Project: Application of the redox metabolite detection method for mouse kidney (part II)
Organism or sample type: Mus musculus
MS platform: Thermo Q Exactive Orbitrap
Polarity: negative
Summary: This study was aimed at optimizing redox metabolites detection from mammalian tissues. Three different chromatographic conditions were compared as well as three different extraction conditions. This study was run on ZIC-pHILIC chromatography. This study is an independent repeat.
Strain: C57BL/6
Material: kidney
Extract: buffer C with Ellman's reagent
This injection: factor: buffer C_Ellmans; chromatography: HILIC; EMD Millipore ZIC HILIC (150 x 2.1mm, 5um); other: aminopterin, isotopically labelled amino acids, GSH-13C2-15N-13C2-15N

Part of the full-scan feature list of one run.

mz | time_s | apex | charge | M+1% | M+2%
198.990 | 238 | 1.3e7 | - | - | -
159.985 | 238 | 1.3e7 | - | - | -
205.986 | 238 | 1.2e7 | - | - | -
216.979 | 238 | 9.4e6 | - | - | -
214.987 | 238 | 4.0e6 | - | - | -
205.974 | 238 | 3.5e6 | - | - | -
286.971 | 238 | 2.2e6 | - | - | -
350.975 | 239 | 4.5e7 | - | - | -
257.970 | 239 | 2.1e7 | - | - | -
172.023 | 239 | 1.4e7 | - | - | -
394.944 | 239 | 7.6e6 | - | - | -
201.992 | 239 | 5.1e6 | - | - | -
168.045 | 239 | 2.8e6 | - | - | -
394.938 | 241 | 1.3e7 | - | - | -
275.979 | 241 | 9.3e7 | - | - | -
200.018 | 241 | 3.3e7 | - | - | -
274.980 | 241 | 1.3e7 | - | - | -
277.975 | 241 | 1.1e7 | - | - | -
257.959 | 241 | 6.0e6 | - | - | -
228.979 | 241 | 4.3e6 | - | - | -
258.031 | 241 | 2.9e6 | - | - | -
233.976 | 241 | 2.4e6 | - | - | -
138.986 | 242 | 5.7e8 | 1 | 7 | 5
228.013 | 242 | 1.8e7 | - | - | -
123.994 | 242 | 6.7e6 | - | - | -
262.983 | 242 | 5.0e6 | - | - | -
258.012 | 242 | 4.5e6 | - | - | -
261.990 | 242 | 3.4e6 | - | - | -
134.007 | 242 | 3.4e6 | - | - | -
134.047 | 242 | 3.3e6 | - | - | -
321.985 | 242 | 2.6e6 | - | - | -
394.915 | 242 | 2.4e6 | - | - | -
227.000 | 242 | 2.2e6 | - | - | -
196.979 | 244 | 1.4e8 | - | - | -
199.010 | 244 | 2.2e7 | - | - | -
107.991 | 244 | 1.8e7 | - | - | -
111.020 | 244 | 7.6e6 | - | - | -
151.981 | 244 | 5.2e6 | - | - | -
124.987 | 244 | 5.1e6 | - | - | -
243.985 | 244 | 3.7e6 | - | - | -
111.994 | 244 | 3.5e6 | - | - | -
98.743 | 244 | 3.2e6 | - | - | -
153.989 | 244 | 2.5e6 | - | - | -
257.981 | 245 | 4.4e9 | - | - | -
229.986 | 245 | 4.4e8 | - | - | -
231.982 | 245 | 4.1e7 | 1 | 14 | 15
261.980 | 245 | 3.4e7 | - | - | -
175.010 | 245 | 6.8e6 | - | - | -
398.956 | 245 | 4.7e6 | - | - | -
105.022 | 245 | 1.7e6 | - | - | -
261.518 | 246 | 2.7e6 | - | - | -
197.987 | 247 | 1.6e8 | - | - | -
790.942 | 247 | 1.4e8 | 1 | 38 | 21
153.997 | 247 | 5.5e7 | - | - | -
397.964 | 247 | 2.9e7 | 1 | 16 | -
394.992 | 247 | 1.2e7 | 1 | 11 | -
330.527 | 247 | 3.0e6 | - | - | -
266.090 | 247 | 2.1e6 | - | - | -
258.985 | 248 | 5.8e8 | - | - | -
259.984 | 248 | 3.4e8 | - | - | -
306.985 | 248 | 8.8e7 | - | - | -
230.981 | 248 | 9.1e6 | - | - | -
228.008 | 248 | 2.7e6 | - | - | -
138.986 | 248 | 6.0e8 | - | - | -
259.977 | 248 | 3.9e8 | 1 | 15 | 2
169.992 | 248 | 1.7e8 | - | - | -
230.990 | 248 | 5.8e7 | 1 | 3 | -
257.967 | 248 | 2.7e7 | - | - | -
232.973 | 248 | 2.4e7 | - | - | -
213.992 | 248 | 1.7e7 | - | - | -
257.963 | 248 | 1.1e7 | - | - | -
203.995 | 248 | 9.8e6 | - | - | -
308.981 | 248 | 8.6e6 | 1 | 24 | -
199.982 | 248 | 8.2e6 | - | - | -
351.979 | 248 | 7.4e6 | - | - | -
275.972 | 248 | 7.3e6 | - | - | -
217.987 | 248 | 6.3e6 | - | - | -
225.997 | 248 | 5.5e6 | - | - | -
162.002 | 248 | 5.5e6 | - | - | -
174.002 | 248 | 4.8e6 | - | - | -
256.974 | 248 | 4.6e6 | - | - | -
201.002 | 248 | 4.4e6 | - | - | -
87.885 | 248 | 4.0e6 | - | - | -
234.969 | 248 | 3.9e6 | - | - | -
226.009 | 248 | 3.8e6 | - | - | -
87.884 | 248 | 3.6e6 | - | - | -
245.982 | 248 | 3.2e6 | - | - | -
94.996 | 248 | 3.1e6 | - | - | -
261.510 | 249 | 2.0e6 | - | - | -
152.989 | 250 | 3.5e8 | 1 | 7 | 5
303.974 | 250 | 6.2e7 | 1 | 15 | 3
260.988 | 250 | 4.2e7 | - | - | -
242.982 | 250 | 2.1e7 | - | - | -
197.481 | 250 | 1.8e7 | 2 | 30 | -
276.982 | 250 | 1.3e7 | - | - | -
124.994 | 250 | 1.3e7 | - | - | -
204.979 | 250 | 1.0e7 | - | - | -
215.995 | 250 | 8.6e6 | - | - | -
135.986 | 250 | 7.3e6 | - | - | -
258.004 | 250 | 6.7e6 | - | - | -
123.986 | 250 | 3.7e6 | - | - | -
212.984 | 250 | 3.5e6 | - | - | -
212.018 | 250 | 3.5e6 | - | - | -
184.023 | 250 | 3.4e6 | - | - | -
168.045 | 250 | 3.1e6 | - | - | -
241.974 | 250 | 2.3e6 | - | - | -
258.548 | 250 | 1.4e6 | - | - | -
394.965 | 251 | 2.1e9 | 1 | 16 | 8
122.991 | 251 | 9.7e7 | - | - | -
273.976 | 251 | 8.2e7 | - | - | -
257.993 | 251 | 2.1e7 | - | - | -
138.020 | 251 | 1.1e7 | - | - | -
170.995 | 251 | 1.1e7 | - | - | -
307.989 | 251 | 1.1e7 | 1 | 14 | -
258.092 | 251 | 4.1e6 | - | - | -
155.000 | 251 | 3.8e6 | - | - | -
201.992 | 251 | 3.6e6 | - | - | -
198.975 | 251 | 3.2e6 | - | - | -
82.996 | 251 | 2.6e6 | - | - | -
229.016 | 251 | 2.6e6 | - | - | -
103.040 | 251 | 2.4e6 | - | - | -
395.175 | 251 | 1.4e6 | - | - | -
244.973 | 252 | 8.9e6 | - | - | -
139.985 | 252 | 5.8e6 | - | - | -
154.963 | 252 | 2.2e6 | - | - | -
381.982 | 252 | 1.6e6 | - | - | -
154.993 | 252 | 1.4e6 | - | - | -
257.959 | 254 | 5.2e6 | - | - | -
164.989 | 254 | 3.0e6 | - | - | -
205.974 | 254 | 2.8e6 | - | - | -
174.984 | 254 | 2.7e6 | - | - | -
257.868 | 254 | 2.3e6 | - | - | -
140.991 | 254 | 1.8e6 | - | - | -
106.996 | 254 | 1.6e6 | - | - | -
286.971 | 254 | 1.6e6 | - | - | -
105.022 | 254 | 1.5e6 | - | - | -
258.028 | 255 | 2.8e6 | - | - | -
234.969 | 255 | 1.7e6 | - | - | -
257.939 | 255 | 1.2e6 | - | - | -
257.935 | 257 | 4.7e6 | - | - | -
394.931 | 257 | 3.3e6 | - | - | -
395.008 | 257 | 1.4e6 | - | - | -
229.998 | 257 | 1.3e6 | - | - | -
134.047 | 258 | 6.4e6 | - | - | -
208.029 | 258 | 4.6e6 | - | - | -
604.001 | 258 | 1.1e6 | - | - | -
257.872 | 260 | 1.2e6 | - | - | -
120.999 | 260 | 1.0e6 | - | - | -
255.233 | 263 | 2.0e6 | - | - | -
273.001 | 263 | 1.3e6 | - | - | -
184.961 | 264 | 2.2e6 | - | - | -
91.022 | 264 | 9.9e5 | - | - | -
218.103 | 265 | 5.3e6 | - | - | -
382.965 | 265 | 1.2e6 | - | - | -
350.009 | 268 | 1.2e6 | - | - | -
426.937 | 270 | 1.6e6 | - | - | -
281.249 | 270 | 1.0e6 | - | - | -
139.989 | 274 | 2.5e6 | - | - | -
286.919 | 274 | 1.3e6 | - | - | -
94.981 | 277 | 9.4e6 | - | - | -
394.987 | 277 | 1.4e6 | - | - | -
228.013 | 279 | 4.7e7 | - | - | -
272.002 | 279 | 3.6e7 | - | - | -
111.020 | 282 | 9.3e6 | - | - | -
229.016 | 282 | 5.9e6 | 1 | 6 | -
275.013 | 283 | 2.3e7 | 1 | 12 | 5
198.014 | 283 | 1.0e7 | 1 | 13 | 5
273.006 | 283 | 5.2e6 | - | - | -
245.015 | 283 | 2.7e6 | 1 | 14 | 6
129.019 | 283 | 2.3e6 | - | - | -
230.008 | 283 | 2.1e6 | - | - | -
170.020 | 283 | 1.0e6 | - | - | -
362.993 | 284 | 5.4e7 | 1 | 15 | 2
180.993 | 284 | 1.6e6 | - | - | -
158.998 | 284 | 1.0e6 | - | - | -
103.040 | 287 | 2.2e6 | - | - | -
152.989 | 289 | 1.7e7 | - | - | -
758.970 | 289 | 6.6e6 | 1 | 38 | 18
299.034 | 289 | 4.5e6 | - | - | -
167.005 | 289 | 1.9e6 | - | - | -
726.996 | 289 | 1.9e6 | - | - | -
181.992 | 290 | 2.4e6 | - | - | -
265.044 | 293 | 9.9e5 | - | - | -
243.062 | 293 | 2.7e6 | 1 | 14 | -
143.108 | 293 | 1.2e6 | - | - | -
89.024 | 295 | 3.1e6 | - | - | -
111.020 | 296 | 2.4e7 | 1 | 5 | -
164.072 | 296 | 9.3e6 | - | - | -
103.040 | 296 | 3.3e6 | - | - | -
139.989 | 296 | 1.2e6 | - | - | -
89.024 | 299 | 1.7e7 | - | - | -
94.981 | 302 | 9.6e6 | - | - | -
100.986 | 302 | 9.7e5 | - | - | -
94.981 | 308 | 9.4e6 | - | - | -
335.017 | 308 | 1.1e6 | - | - | -
147.030 | 312 | 2.2e6 | - | - | -
135.031 | 317 | 3.5e7 | 1 | 5 | -
157.013 | 317 | 2.2e6 | 1 | 6 | -
89.024 | 318 | 1.7e8 | 1 | 4 | -
91.040 | 318 | 1.0e6 | - | - | -
129.019 | 319 | 1.6e6 | - | - | -
147.030 | 321 | 3.4e6 | 1 | 6 | -
89.022 | 321 | 1.2e6 | - | - | -
91.029 | 321 | 1.2e6 | - | - | -
94.981 | 325 | 7.1e6 | - | - | -
129.019 | 327 | 1.7e6 | - | - | -
187.042 | 328 | 7.6e6 | 1 | 7 | -
186.046 | 328 | 1.8e6 | 1 | 6 | 28
221.012 | 328 | 1.2e6 | - | - | -
89.024 | 330 | 1.5e8 | - | - | -
143.108 | 330 | 1.3e6 | - | - | -
193.072 | 333 | 1.4e7 | 1 | 7 | -
128.035 | 336 | 3.3e6 | - | - | -
194.046 | 336 | 9.8e5 | 1 | 13 | -
130.087 | 337 | 1.4e7 | 1 | 7 | -
89.024 | 339 | 1.0e8 | - | - | -
253.093 | 339 | 3.7e6 | 1 | 10 | 2
128.035 | 343 | 8.2e6 | - | - | -
143.108 | 347 | 1.2e6 | - | - | -
157.123 | 349 | 1.2e6 | - | - | -
128.035 | 352 | 1.4e7 | - | - | -
94.981 | 353 | 3.3e6 | - | - | -
160.062 | 353 | 3.0e6 | 1 | 7 | -
274.000 | 359 | 5.5e6 | - | - | -
364.991 | 361 | 2.8e7 | 1 | 15 | 8
173.009 | 361 | 1.3e7 | 1 | 7 | 1
230.010 | 361 | 1.2e6 | 1 | 12 | 11
116.072 | 362 | 1.7e6 | - | - | -
111.009 | 362 | 1.3e6 | 1 | 7 | -
128.035 | 363 | 4.0e7 | 1 | 5 | 1
267.073 | 363 | 3.2e7 | 1 | 11 | 1
119.035 | 363 | 3.0e6 | 1 | 5 | -
320.063 | 365 | 2.5e6 | 1 | 14 | 3
302.052 | 365 | 1.2e6 | 1 | 14 | 1
135.031 | 365 | 2.0e7 | 1 | 6 | -
94.981 | 365 | 6.7e6 | - | - | -
178.072 | 368 | 2.2e6 | 1 | 8 | -
116.072 | 368 | 2.2e6 | 1 | 6 | -
202.029 | 368 | 1.1e6 | - | - | -
147.030 | 371 | 2.2e6 | - | - | -
394.057 | 371 | 1.2e6 | 1 | 14 | -
94.981 | 372 | 8.2e6 | - | - | -
148.044 | 372 | 2.7e6 | 1 | 6 | -
203.083 | 374 | 3.5e6 | 1 | 12 | -
254.015 | 374 | 1.7e6 | 1 | 8 | -
187.072 | 375 | 1.3e6 | 1 | 10 | -
143.108 | 378 | 1.1e6 | - | - | -
124.991 | 380 | 3.2e6 | - | - | -
172.025 | 383 | 2.9e6 | 1 | 6 | -
119.035 | 383 | 2.4e6 | - | - | -
383.047 | 383 | 1.9e6 | 1 | 12 | -
101.024 | 384 | 1.9e6 | 1 | 5 | -
94.981 | 386 | 8.1e6 | - | - | -
337.045 | 387 | 1.2e6 | 1 | 11 | -
377.050 | 394 | 2.4e6 | 1 | 12 | 3
185.022 | 395 | 1.6e7 | 1 | 4 | 1
75.009 | 396 | 1.2e6 | - | - | -
191.020 | 399 | 2.0e7 | - | - | -
129.019 | 399 | 1.3e7 | - | - | -
163.061 | 401 | 1.8e6 | 1 | 6 | -
75.009 | 401 | 1.5e6 | - | - | -
143.108 | 402 | 1.1e6 | - | - | -
192.023 | 404 | 1.4e6 | - | - | -
259.130 | 407 | 1.1e6 | - | - | -
89.024 | 410 | 1.5e6 | - | - | -
333.019 | 410 | 1.3e6 | 1 | 17 | -
151.026 | 411 | 2.5e7 | 1 | 6 | -
94.981 | 411 | 8.2e6 | - | - | -
143.108 | 411 | 1.1e6 | - | - | -
152.996 | 418 | 1.2e7 | 1 | 2 | -
94.981 | 418 | 7.8e6 | - | - | -
345.023 | 420 | 1.8e6 | 1 | 10 | -
94.981 | 426 | 7.6e6 | - | - | -
116.072 | 426 | 5.3e6 | 1 | 6 | -
348.963 | 427 | 1.4e6 | - | - | -
143.108 | 429 | 1.1e6 | - | - | -
282.084 | 433 | 1.8e6 | 1 | 10 | -
105.019 | 435 | 5.4e6 | - | - | -
94.981 | 436 | 7.3e6 | - | - | -
391.572 | 438 | 2.8e6 | 1 | 8 | -
784.155 | 438 | 2.2e6 | 1 | 32 | 8
441.057 | 439 | 2.4e6 | 2 | 33 | -
341.560 | 439 | 2.0e6 | 2 | 25 | -
105.019 | 441 | 6.5e6 | 1 | 3 | 1
143.108 | 441 | 1.1e6 | - | - | -
206.031 | 444 | 1.7e6 | 1 | 7 | -
392.150 | 444 | 1.3e6 | 1 | 19 | 2
365.993 | 445 | 4.8e6 | 1 | 15 | 4
153.997 | 445 | 4.1e6 | - | - | -
355.074 | 445 | 2.5e6 | 1 | 13 | 6
114.056 | 445 | 2.1e6 | 1 | 5 | -
276.530 | 447 | 1.3e6 | 2 | 24 | -
554.069 | 448 | 2.1e6 | 1 | 21 | 8
180.067 | 451 | 3.6e6 | 1 | 10 | -
105.019 | 454 | 1.2e6 | - | - | -
143.108 | 456 | 1.1e6 | - | - | -
270.946 | 457 | 1.9e6 | 1 | 6 | 95
325.998 | 457 | 1.4e6 | 1 | 14 | 5
190.036 | 459 | 8.7e6 | 1 | 8 | -
94.981 | 459 | 7.4e6 | - | - | -
130.015 | 459 | 6.4e6 | 1 | 5 | -
374.013 | 463 | 1.1e7 | 1 | 13 | 8
125.007 | 466 | 2.4e6 | 1 | 7 | 4
98.967 | 466 | 9.8e5 | - | - | -
173.009 | 468 | 7.0e6 | 1 | 8 | 2
283.022 | 468 | 2.6e6 | - | - | -
167.021 | 469 | 4.7e6 | 1 | 6 | -
331.053 | 470 | 2.0e6 | 1 | 13 | 3
101.024 | 470 | 1.7e6 | - | - | -
160.991 | 472 | 1.8e6 | - | - | -
335.043 | 473 | 2.8e6 | 1 | 13 | -
355.052 | 473 | 2.7e6 | - | - | -
98.967 | 473 | 2.2e6 | - | - | -
163.025 | 475 | 3.8e7 | 1 | 6 | -
94.981 | 475 | 6.6e6 | - | - | -
101.024 | 475 | 1.8e6 | 1 | 6 | -
327.057 | 475 | 1.8e6 | 1 | 12 | -
103.004 | 476 | 6.5e6 | 1 | 3 | -
106.996 | 476 | 3.5e6 | - | - | -
337.058 | 476 | 1.1e6 | 1 | 10 | -
306.052 | 476 | 9.9e5 | - | - | -
146.082 | 476 | 9.8e5 | - | - | -
307.048 | 478 | 3.6e6 | 1 | 12 | -
222.098 | 478 | 2.2e6 | 1 | 12 | -
196.075 | 478 | 1.3e6 | - | - | -
394.965 | 479 | 1.6e7 | 1 | 16 | 8
257.981 | 479 | 3.8e6 | - | - | -
98.967 | 481 | 2.4e6 | - | - | -
165.040 | 482 | 1.3e7 | 1 | 5 | 1
309.046 | 482 | 1.3e6 | - | - | -
309.064 | 483 | 1.5e6 | - | - | -
226.996 | 484 | 7.4e6 | 1 | 7 | 37
96.970 | 484 | 6.9e6 | - | - | -
106.996 | 484 | 5.6e6 | 1 | 7 | -
279.053 | 484 | 4.9e6 | 1 | 8 | -
98.967 | 484 | 2.6e6 | - | - | -
319.990 | 484 | 1.2e6 | - | - | -
278.056 | 484 | 1.2e6 | - | - | -
135.030 | 485 | 4.3e7 | 1 | 5 | 1
185.969 | 485 | 1.7e6 | 1 | 6 | 11
383.115 | 485 | 1.7e6 | - | - | -
316.991 | 487 | 1.1e8 | 1 | 10 | 9
197.987 | 487 | 5.5e7 | 1 | 7 | 4
153.997 | 487 | 8.1e6 | - | - | -
245.043 | 487 | 3.6e6 | - | - | -
184.961 | 487 | 3.5e6 | 1 | 6 | 9
281.051 | 487 | 1.6e6 | 1 | 11 | -
74.007 | 487 | 1.3e6 | - | - | -
229.959 | 487 | 1.3e6 | 1 | 8 | 7
208.986 | 487 | 1.0e6 | 1 | 9 | 32
634.991 | 488 | 4.5e6 | 1 | 25 | 19
94.981 | 488 | 6.8e6 | - | - | -
338.973 | 488 | 1.5e6 | 1 | 17 | 10
180.991 | 488 | 1.1e6 | - | - | -
145.014 | 492 | 4.2e7 | 1 | 5 | -
337.041 | 495 | 1.2e6 | - | - | -
88.040 | 495 | 1.1e6 | - | - | -
394.965 | 497 | 7.4e6 | 1 | 16 | 8
572.081 | 497 | 3.2e6 | 1 | 19 | -
257.981 | 497 | 1.1e6 | - | - | -
285.536 | 497 | 1.5e6 | 2 | 23 | -
143.108 | 497 | 1.1e6 | 1 | 11 | -
190.036 | 498 | 1.0e7 | 1 | 7 | 1
394.965 | 501 | 8.1e6 | 1 | 15 | 9
94.981 | 501 | 7.0e6 | - | - | -
257.981 | 501 | 1.9e6 | - | - | -
181.072 | 504 | 2.0e6 | 1 | 6 | -
174.041 | 510 | 1.2e6 | 1 | 7 | -
169.014 | 512 | 1.1e6 | - | - | -
89.024 | 513 | 1.1e6 | - | - | -
139.985 | 516 | 1.2e7 | 1 | 2 | 9
254.015 | 516 | 1.0e6 | 1 | 8 | -
89.025 | 519 | 1.6e6 | - | - | -
195.051 | 522 | 1.1e7 | 1 | 6 | 2
111.009 | 522 | 9.7e5 | - | - | -
165.040 | 524 | 1.5e7 | 1 | 6 | 1
118.051 | 524 | 1.8e6 | - | - | -
71.014 | 524 | 1.3e6 | - | - | -
439.149 | 525 | 1.6e6 | 1 | 22 | -
383.986 | 525 | 1.2e6 | - | - | -
357.068 | 525 | 9.7e5 | 1 | 14 | 4
383.047 | 525 | 2.5e6 | 1 | 15 | -
154.062 | 528 | 4.6e6 | 1 | 6 | -
664.119 | 528 | 3.7e6 | 1 | 24 | -
101.024 | 528 | 2.0e6 | - | - | -
341.073 | 528 | 1.9e6 | 1 | 17 | 1
331.555 | 528 | 1.7e6 | 2 | 24 | -
119.035 | 528 | 1.5e6 | - | - | -
124.007 | 528 | 1.1e6 | - | - | -
371.083 | 529 | 1.3e6 | 1 | 11 | -
367.052 | 531 | 1.2e7 | - | - | -
88.040 | 531 | 4.8e6 | - | - | -
130.062 | 531 | 3.1e6 | - | - | -
94.981 | 532 | 7.7e6 | - | - | -
368.056 | 534 | 1.8e6 | 1 | 24 | 1
387.165 | 534 | 1.4e6 | 1 | 16 | -
125.018 | 534 | 1.1e6 | - | - | -
130.051 | 534 | 1.0e6 | - | - | -
88.040 | 535 | 6.2e6 | - | - | -
130.062 | 535 | 3.9e6 | - | - | -
